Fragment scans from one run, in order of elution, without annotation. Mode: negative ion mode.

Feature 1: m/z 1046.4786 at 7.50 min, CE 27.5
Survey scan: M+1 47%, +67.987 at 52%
{971.6467, 8} / {288.8371, 8} / {248.9606, 11} / {180.9740, 15} / {179.1315, 8} / {151.9130, 7} / {118.0826, 7} / {112.9872, 100} / {91.9732, 32} / {79.9669, 6}

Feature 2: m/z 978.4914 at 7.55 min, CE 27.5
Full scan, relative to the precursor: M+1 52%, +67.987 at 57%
{877.2216, 7} / {811.9117, 7} / {636.0062, 6} / {343.9674, 6} / {112.9872, 100} / {91.9760, 31} / {91.9709, 6}

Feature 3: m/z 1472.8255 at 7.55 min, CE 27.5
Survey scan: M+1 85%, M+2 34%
{521.9789, 64} / {306.0853, 100} / {280.0209, 54} / {250.9869, 59}

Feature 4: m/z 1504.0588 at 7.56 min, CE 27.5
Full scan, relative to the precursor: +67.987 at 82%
{1206.7461, 19} / {731.1764, 17} / {714.5096, 21} / {707.9821, 18} / {424.0956, 17} / {309.0957, 12} / {298.7329, 15} / {279.2325, 100} / {227.2022, 38} / {163.6562, 14} / {118.6749, 15}

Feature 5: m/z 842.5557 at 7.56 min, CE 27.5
{668.4083, 4} / {480.3112, 7} / {429.3188, 4} / {319.2280, 24} / {255.2338, 11} / {234.1049, 4} / {112.9871, 100} / {91.9775, 17} / {59.0139, 9}

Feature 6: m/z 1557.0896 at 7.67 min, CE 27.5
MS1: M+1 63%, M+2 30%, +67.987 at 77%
{1292.0814, 26} / {1039.7870, 25} / {1009.2140, 27} / {894.8995, 23} / {743.4346, 30} / {741.5253, 30} / {673.5311, 34} / {463.7009, 22} / {280.2381, 24} / {279.2339, 100} / {253.2183, 29} / {182.5290, 15} / {147.4161, 13} / {138.8580, 13} / {138.5435, 13}

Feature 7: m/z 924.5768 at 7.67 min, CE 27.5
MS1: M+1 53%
{718.1814, 27} / {462.0811, 28} / {404.2215, 26} / {329.2494, 45} / {328.8476, 26} / {327.2347, 44} / {283.2466, 29} / {231.0537, 27} / {211.7668, 26} / {184.8283, 23} / {179.0577, 41} / {156.9221, 32} / {113.0255, 25} / {101.1368, 23} / {91.9763, 100} / {89.0254, 30}

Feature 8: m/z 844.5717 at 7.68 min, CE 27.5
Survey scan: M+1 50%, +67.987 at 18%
{574.8830, 31} / {484.9688, 23} / {279.2331, 32} / {246.7822, 26} / {140.8137, 21} / {122.9024, 20} / {112.9867, 23} / {91.9725, 56} / {89.0251, 100} / {58.9410, 20}

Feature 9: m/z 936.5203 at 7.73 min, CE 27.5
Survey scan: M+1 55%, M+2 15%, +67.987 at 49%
{449.1745, 7} / {413.3144, 7} / {112.9872, 100} / {91.9782, 18} / {91.9721, 11}

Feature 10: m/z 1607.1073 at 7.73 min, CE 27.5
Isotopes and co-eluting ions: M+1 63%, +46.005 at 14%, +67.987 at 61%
{1481.1301, 33} / {1449.8624, 28} / {1119.7114, 28} / {588.0281, 24} / {455.8813, 23} / {388.5799, 23} / {308.0174, 19} / {303.2325, 82} / {280.2370, 39} / {279.2332, 100} / {253.2191, 30} / {193.0124, 17} / {130.2389, 15}

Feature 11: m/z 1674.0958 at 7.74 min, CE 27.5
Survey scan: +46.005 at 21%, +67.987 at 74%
{918.1720, 95} / {709.5944, 100} / {649.3113, 98} / {604.2280, 99} / {463.0917, 90} / {236.8494, 80} / {190.9336, 64}

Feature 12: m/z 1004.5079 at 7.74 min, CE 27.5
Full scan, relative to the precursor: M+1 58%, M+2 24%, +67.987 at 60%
{982.0716, 12} / {970.5581, 11} / {536.6967, 11} / {394.0943, 10} / {256.0338, 9} / {235.9213, 11} / {112.9874, 100} / {92.9283, 9} / {91.9736, 41}

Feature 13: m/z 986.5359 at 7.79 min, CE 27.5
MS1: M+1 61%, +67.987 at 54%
{956.0914, 6} / {393.3594, 6} / {112.9872, 100} / {91.9747, 22}

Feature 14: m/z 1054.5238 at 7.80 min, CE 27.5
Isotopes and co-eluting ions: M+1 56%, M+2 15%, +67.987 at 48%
{703.7965, 11} / {690.8608, 10} / {607.0950, 12} / {112.9873, 100} / {91.9743, 33}

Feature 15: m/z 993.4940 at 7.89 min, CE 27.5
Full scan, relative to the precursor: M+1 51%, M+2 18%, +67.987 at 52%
{964.7338, 8} / {857.5197, 100} / {824.6691, 8} / {682.8126, 9} / {553.2802, 14} / {391.2267, 15} / {367.1098, 8} / {303.2331, 49} / {255.2323, 40} / {241.0131, 30} / {152.9972, 12} / {91.9778, 43} / {91.9715, 16}

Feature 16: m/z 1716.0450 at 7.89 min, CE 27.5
{1442.7032, 22} / {1212.0275, 20} / {858.5252, 44} / {857.5165, 100} / {709.8219, 19} / {617.3082, 21} / {571.2856, 19} / {553.2782, 21} / {413.6388, 15} / {405.5966, 16} / {391.2256, 22} / {346.1303, 18} / {345.5325, 20} / {334.3993, 15} / {303.2342, 51} / {295.3623, 14} / {255.2332, 37} / {241.0132, 17} / {231.2054, 14}

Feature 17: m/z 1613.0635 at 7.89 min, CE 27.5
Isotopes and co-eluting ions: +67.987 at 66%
{1154.7134, 26} / {1152.9006, 29} / {858.5190, 95} / {857.5198, 100} / {519.2996, 20} / {360.0989, 24} / {310.9663, 19} / {303.2324, 43} / {285.0354, 18} / {255.2330, 49} / {241.0119, 40} / {231.3475, 17} / {181.7273, 14} / {137.4509, 13}

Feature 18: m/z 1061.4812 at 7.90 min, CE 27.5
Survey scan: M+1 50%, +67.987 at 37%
{857.5242, 100} / {785.3728, 11} / {628.0058, 11} / {308.8799, 10} / {303.2339, 15} / {255.2332, 12} / {241.0124, 17} / {91.9740, 39}

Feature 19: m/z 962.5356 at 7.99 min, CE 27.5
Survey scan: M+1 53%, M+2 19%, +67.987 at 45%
{643.9316, 4} / {345.2575, 3} / {247.7625, 4} / {191.8050, 3} / {112.9872, 100} / {91.9749, 30} / {85.1125, 3}

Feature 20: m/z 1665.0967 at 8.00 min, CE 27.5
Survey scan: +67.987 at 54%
{1621.3452, 25} / {1495.6942, 20} / {884.5387, 55} / {883.5370, 100} / {651.6395, 16} / {579.2969, 23} / {463.6067, 17} / {428.5515, 15} / {417.2393, 18} / {303.2330, 29} / {281.2494, 39} / {241.0117, 42} / {234.7855, 15} / {180.3362, 10} / {177.1208, 10} / {172.2686, 11} / {169.0628, 10} / {156.7437, 9}

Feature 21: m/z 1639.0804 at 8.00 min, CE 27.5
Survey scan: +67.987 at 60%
{1494.5634, 24} / {1122.2267, 19} / {883.5359, 30} / {857.5214, 100} / {728.3081, 17} / {658.8550, 20} / {580.5937, 21} / {519.8710, 15} / {491.6244, 17} / {303.2342, 32} / {255.2339, 38} / {248.0059, 12} / {241.0128, 37} / {217.4489, 12} / {168.0603, 11} / {134.6396, 10}

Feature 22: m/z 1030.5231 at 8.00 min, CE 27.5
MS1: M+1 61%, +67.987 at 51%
{698.6552, 6} / {610.2512, 6} / {487.1335, 6} / {112.9872, 100} / {91.9791, 11} / {91.9730, 18} / {85.9463, 6}

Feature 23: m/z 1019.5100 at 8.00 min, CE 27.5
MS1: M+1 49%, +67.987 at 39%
{883.5327, 87} / {566.5456, 18} / {303.2336, 40} / {281.2485, 41} / {241.0119, 22} / {91.9780, 100} / {91.9716, 49}

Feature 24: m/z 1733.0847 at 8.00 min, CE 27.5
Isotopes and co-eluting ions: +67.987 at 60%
{884.5426, 46} / {883.5430, 100} / {718.6553, 26} / {303.2340, 29} / {281.2493, 33} / {241.0127, 43} / {191.2340, 14} / {168.8550, 11} / {167.7266, 12}

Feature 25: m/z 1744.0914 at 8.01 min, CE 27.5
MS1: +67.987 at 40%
{449.1880, 100} / {446.5439, 84} / {297.0335, 77} / {263.4931, 79} / {262.5797, 75} / {229.8698, 69} / {182.9947, 87} / {171.2147, 69} / {146.9305, 51} / {137.8147, 64} / {132.2621, 53} / {129.2504, 54}

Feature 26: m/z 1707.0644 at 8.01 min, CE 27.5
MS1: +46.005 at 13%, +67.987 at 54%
{883.5314, 55} / {857.5181, 100} / {804.5422, 28} / {622.0752, 27} / {436.8586, 22} / {412.2048, 24} / {391.2259, 27} / {351.2361, 25} / {303.2314, 23} / {232.8730, 22} / {182.3238, 18} / {154.2684, 17} / {153.4899, 14} / {152.7363, 16} / {146.9138, 15} / {134.2694, 18}

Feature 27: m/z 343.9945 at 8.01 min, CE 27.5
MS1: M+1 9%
{343.9980, 27} / {300.0053, 100} / {256.0164, 28} / {91.9759, 39} / {82.0539, 18}

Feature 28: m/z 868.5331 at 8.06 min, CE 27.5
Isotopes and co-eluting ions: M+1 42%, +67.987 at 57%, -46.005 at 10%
{493.5079, 14} / {253.1571, 14} / {242.9966, 13} / {202.0513, 14} / {112.9872, 100} / {91.9762, 55} / {89.0252, 13}

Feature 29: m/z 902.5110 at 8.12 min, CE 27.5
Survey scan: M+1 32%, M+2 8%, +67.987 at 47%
{834.5232, 100} / {832.8066, 16} / {688.5593, 16} / {554.2834, 14} / {304.2353, 27} / {303.2348, 16} / {279.2346, 21} / {255.2334, 24} / {241.0123, 31} / {224.0701, 14} / {91.9741, 55} / {83.1195, 10}

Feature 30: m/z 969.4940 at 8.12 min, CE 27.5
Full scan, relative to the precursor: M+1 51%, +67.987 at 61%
{833.5204, 100} / {594.9075, 14} / {453.8643, 16} / {391.2228, 20} / {337.3240, 15} / {292.7680, 18} / {279.2336, 36} / {255.2340, 40} / {241.0133, 39} / {112.9873, 44} / {91.9747, 56}

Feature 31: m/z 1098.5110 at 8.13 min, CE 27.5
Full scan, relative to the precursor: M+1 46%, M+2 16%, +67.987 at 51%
{437.3864, 12} / {370.1436, 12} / {340.3335, 11} / {273.3398, 12} / {189.0536, 9} / {174.9564, 10} / {146.9915, 11} / {146.9787, 10} / {112.9869, 100} / {91.9745, 64}

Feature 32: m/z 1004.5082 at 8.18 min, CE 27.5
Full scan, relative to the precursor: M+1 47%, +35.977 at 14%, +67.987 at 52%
{950.1402, 16} / {472.3081, 10} / {180.9745, 11} / {178.1450, 12} / {112.9873, 100} / {91.9738, 53}

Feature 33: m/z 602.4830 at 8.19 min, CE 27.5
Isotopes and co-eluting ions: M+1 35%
{602.4848, 100} / {450.3883, 8} / {271.3369, 8} / {208.8030, 8} / {176.9772, 8} / {114.0329, 8} / {91.9754, 23} / {64.9312, 7} / {55.9411, 7}

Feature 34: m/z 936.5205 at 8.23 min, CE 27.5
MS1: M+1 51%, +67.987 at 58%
{922.0111, 4} / {724.3729, 4} / {202.1389, 4} / {112.9872, 100} / {91.9783, 7} / {91.9724, 9}

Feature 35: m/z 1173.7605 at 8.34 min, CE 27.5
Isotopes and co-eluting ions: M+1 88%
{1173.7611, 100} / {727.3206, 5} / {677.3984, 5} / {491.0321, 4} / {473.1741, 5} / {466.3128, 5} / {413.4271, 5} / {257.1556, 13} / {194.1380, 4} / {114.1390, 4} / {91.9732, 10}

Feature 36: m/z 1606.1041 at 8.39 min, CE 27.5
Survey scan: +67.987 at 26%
{1484.0862, 35} / {1155.8307, 30} / {1102.7810, 31} / {791.5400, 31} / {553.7496, 27} / {550.5309, 23} / {480.3067, 27} / {345.8756, 21} / {327.2335, 54} / {283.2438, 30} / {278.2205, 22} / {277.2174, 100} / {256.2369, 25} / {255.2332, 90} / {185.9776, 16} / {143.6190, 14} / {121.9367, 13}

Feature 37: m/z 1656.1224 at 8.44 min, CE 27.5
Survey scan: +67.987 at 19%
{791.5440, 28} / {790.5410, 36} / {481.3166, 6} / {480.3097, 22} / {479.0471, 3} / {328.2362, 28} / {327.2333, 100} / {327.1940, 4} / {303.6138, 2} / {284.2465, 8} / {283.2431, 42} / {282.3159, 3} / {256.2373, 13} / {255.2335, 67} / {249.1840, 2} / {231.0011, 2} / {229.1969, 3} / {224.0694, 4} / {178.4312, 2} / {168.0439, 5}

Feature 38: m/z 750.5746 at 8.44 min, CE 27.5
{690.5584, 29} / {689.5490, 4} / {688.5509, 3} / {480.3118, 3} / {452.2784, 4} / {255.2334, 100} / {227.2023, 78} / {170.0482, 3} / {168.0441, 13} / {91.9767, 4} / {78.9592, 4}

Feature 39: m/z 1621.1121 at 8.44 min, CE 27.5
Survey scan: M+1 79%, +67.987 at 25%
{1033.2113, 11} / {769.0535, 11} / {687.5458, 100} / {608.7546, 8} / {569.2794, 11} / {444.1833, 9} / {419.3993, 9} / {337.5303, 8} / {196.9023, 8} / {148.1732, 7} / {141.6860, 5} / {112.9872, 55}

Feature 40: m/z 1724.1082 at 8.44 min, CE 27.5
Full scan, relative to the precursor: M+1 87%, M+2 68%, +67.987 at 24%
{1620.5101, 87} / {943.2383, 65} / {754.6810, 69} / {735.4598, 76} / {724.5936, 68} / {535.7062, 74} / {327.2332, 100} / {257.8279, 57} / {255.2337, 98} / {231.2780, 50} / {223.7505, 64} / {184.7816, 55} / {169.0262, 41} / {164.8733, 45} / {164.2723, 42}

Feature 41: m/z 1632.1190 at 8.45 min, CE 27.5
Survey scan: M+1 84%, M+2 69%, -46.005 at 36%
{790.5493, 58} / {501.2672, 56} / {419.6552, 47} / {400.9324, 46} / {356.5172, 48} / {327.2332, 93} / {279.2332, 55} / {255.6926, 43} / {255.2341, 100} / {112.6758, 25}

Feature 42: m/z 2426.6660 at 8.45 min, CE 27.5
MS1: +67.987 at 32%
{2146.9177, 21} / {1335.5308, 18} / {687.5456, 100} / {524.7034, 13} / {290.7335, 13} / {177.1680, 9}

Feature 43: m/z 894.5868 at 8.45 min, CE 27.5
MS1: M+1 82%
{799.6302, 7} / {752.6522, 6} / {369.0563, 7} / {352.7731, 7} / {327.2364, 11} / {326.1854, 6} / {255.2331, 8} / {112.9869, 8} / {108.0049, 6} / {97.9830, 6} / {91.9787, 21} / {91.9722, 25} / {89.0251, 100}

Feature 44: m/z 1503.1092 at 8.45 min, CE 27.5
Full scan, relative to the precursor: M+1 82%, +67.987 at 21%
{687.5430, 100} / {277.2146, 9} / {213.9404, 9} / {173.6558, 8} / {158.9713, 8} / {140.8425, 7}

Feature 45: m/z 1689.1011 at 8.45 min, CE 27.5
{982.0148, 97} / {776.9424, 99} / {607.3884, 99} / {486.1026, 100} / {435.5123, 86} / {332.7995, 83} / {279.1647, 73} / {143.4819, 47} / {139.1684, 60} / {131.7315, 45} / {123.3766, 52}

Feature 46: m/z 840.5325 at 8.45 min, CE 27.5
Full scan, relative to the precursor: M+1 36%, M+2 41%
{790.5401, 29} / {633.9517, 20} / {480.3110, 31} / {327.2334, 72} / {283.2425, 41} / {255.2321, 100} / {192.0119, 20} / {163.8026, 20} / {91.9746, 92} / {75.1019, 18}

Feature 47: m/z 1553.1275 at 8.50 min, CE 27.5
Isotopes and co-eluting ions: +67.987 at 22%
{791.5469, 2} / {790.5417, 2} / {688.6707, 2} / {688.5490, 69} / {687.5457, 100} / {327.2325, 8} / {283.2428, 2} / {255.2330, 6} / {168.0440, 13}

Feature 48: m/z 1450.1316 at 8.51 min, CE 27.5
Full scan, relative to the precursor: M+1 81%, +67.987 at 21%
{687.5452, 100} / {168.0440, 10}

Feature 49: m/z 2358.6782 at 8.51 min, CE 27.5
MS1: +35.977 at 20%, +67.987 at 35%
{1303.1599, 8} / {1285.8024, 7} / {1264.8099, 9} / {965.4159, 7} / {797.9512, 9} / {790.5370, 12} / {688.5495, 16} / {687.5477, 100} / {376.7987, 7} / {321.3892, 6} / {302.8761, 6} / {227.6744, 5} / {177.2009, 5} / {168.0444, 10}

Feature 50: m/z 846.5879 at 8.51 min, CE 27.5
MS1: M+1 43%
{786.5600, 6} / {299.2595, 40} / {281.2480, 8} / {279.2333, 100} / {91.9765, 21} / {59.0137, 9}

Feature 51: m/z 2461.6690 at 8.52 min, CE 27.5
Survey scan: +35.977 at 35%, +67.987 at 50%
{1148.3105, 48} / {961.2200, 46} / {791.5479, 51} / {735.1080, 43} / {366.2692, 42} / {327.2351, 100}

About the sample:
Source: Mus musculus
MS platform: Thermo Q Exactive Orbitrap
Study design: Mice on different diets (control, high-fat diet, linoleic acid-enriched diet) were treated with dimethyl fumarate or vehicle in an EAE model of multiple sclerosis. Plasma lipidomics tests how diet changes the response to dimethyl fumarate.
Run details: medium: linoleic acid-enriched diet; treatment: vehicle; material: blood plasma; chromatography: Reversed phase; Thermo Acclaim C30 (150 x 2.1mm,3um); diet: LA
Study: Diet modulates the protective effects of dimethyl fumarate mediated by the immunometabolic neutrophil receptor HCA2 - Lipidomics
